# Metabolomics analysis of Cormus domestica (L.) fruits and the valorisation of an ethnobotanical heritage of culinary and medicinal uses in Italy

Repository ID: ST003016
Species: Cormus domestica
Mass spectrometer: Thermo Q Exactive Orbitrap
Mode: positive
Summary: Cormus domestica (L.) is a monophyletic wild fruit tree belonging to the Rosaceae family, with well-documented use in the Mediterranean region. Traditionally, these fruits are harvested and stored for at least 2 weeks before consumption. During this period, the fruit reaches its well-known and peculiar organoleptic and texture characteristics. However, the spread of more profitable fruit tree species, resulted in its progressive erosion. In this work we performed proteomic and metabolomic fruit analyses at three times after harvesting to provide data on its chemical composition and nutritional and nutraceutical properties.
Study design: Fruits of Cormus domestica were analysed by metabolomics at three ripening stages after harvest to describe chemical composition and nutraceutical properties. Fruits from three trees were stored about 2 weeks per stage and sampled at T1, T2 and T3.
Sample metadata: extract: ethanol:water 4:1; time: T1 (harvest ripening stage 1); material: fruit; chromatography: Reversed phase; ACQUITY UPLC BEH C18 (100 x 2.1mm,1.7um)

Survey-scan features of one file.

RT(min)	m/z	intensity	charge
9.11	272.258	2.1e6	1
9.11	267.156	1.3e6	-
9.12	145.049	3.4e6	-
9.13	140.068	1.8e6	-
9.14	349.060	1.2e6	-
9.14	335.219	3.0e6	1
9.14	302.284	2.6e6	1
9.15	257.151	2.8e6	1
9.16	127.039	3.9e6	-
9.16	338.260	2.5e6	1
9.16	162.991	1.3e6	-
9.17	141.958	2.4e6	-
9.17	331.188	1.7e6	1
9.18	277.180	7.1e6	1
9.18	323.219	2.3e6	1
9.18	365.136	2.2e6	1
9.18	355.245	1.6e6	1
9.18	271.167	1.5e6	1
9.18	173.985	3.6e6	-
9.18	290.284	1.7e6	1
9.19	299.162	8.2e6	1
9.19	161.096	1.6e6	-
9.19	162.991	1.3e6	-
9.19	203.106	9.7e5	-
9.19	511.339	8.8e6	1
9.20	348.326	7.9e6	1
9.20	489.357	1.5e6	1
9.21	125.986	3.9e6	-
9.21	437.193	2.5e6	1
9.21	162.991	1.3e6	-
9.22	361.198	1.7e6	1
9.23	267.156	3.2e6	1
9.23	338.260	1.1e6	-
9.23	173.985	3.3e6	-
9.23	141.958	2.2e6	-
9.23	102.970	1.4e6	-
9.23	287.198	1.3e6	-
9.24	293.209	2.7e6	1
9.24	311.221	1.2e6	-
9.25	333.203	2.6e6	1
9.25	271.167	2.0e6	1
9.25	301.177	1.3e6	1
9.25	343.295	6.9e6	1
9.25	365.277	6.3e6	1
9.25	249.185	4.2e6	1
9.25	378.321	9.8e5	-
9.26	340.248	1.1e6	-
9.27	285.203	1.2e6	-
9.28	330.264	4.3e6	1
9.28	309.203	3.1e6	1
9.28	478.321	1.8e6	1
9.28	281.172	1.6e6	-
9.28	511.339	1.6e6	1
9.28	277.215	1.1e6	-
9.28	357.201	1.1e6	1
9.29	306.279	6.4e6	1
9.29	295.227	3.8e6	1
9.29	173.985	3.5e6	-
9.29	219.174	1.3e6	1
9.29	162.991	1.3e6	-
9.30	393.261	9.8e5	1
9.30	256.263	2.1e6	1
9.31	191.085	4.9e6	1
9.31	227.164	1.9e6	1
9.31	437.193	1.1e6	1
9.31	292.224	9.2e5	-
9.31	277.120	1.7e6	1
9.32	221.151	2.3e6	1
9.32	225.182	1.4e6	-
9.32	199.169	1.1e6	-
9.33	316.321	1.5e6	1
9.33	457.277	9.5e5	-
9.33	349.235	1.7e6	1
9.34	338.266	1.3e6	1
9.34	187.133	1.0e6	-
9.34	289.214	1.5e6	-
9.35	163.075	4.3e6	1
9.35	381.261	1.6e6	1
9.35	343.154	1.4e6	1
9.35	265.177	1.3e6	-
9.35	379.245	2.8e6	1
9.35	256.300	1.6e6	1
9.36	273.146	3.7e6	1
9.36	200.201	1.8e6	-
9.36	185.057	1.3e6	-
9.36	222.182	1.0e6	-
9.37	195.102	3.2e6	1
9.37	347.255	1.2e6	1
9.37	487.341	1.9e6	1
9.38	469.331	1.2e6	1
9.38	161.096	3.0e6	1
9.38	318.315	2.5e6	1
9.38	141.958	2.2e6	-
9.38	349.141	1.1e6	1
9.39	201.088	3.8e6	1
9.39	159.117	3.3e6	1
9.39	255.193	1.7e6	1
9.39	305.151	1.4e6	-
9.39	177.127	1.2e6	-
9.39	284.222	1.1e6	-
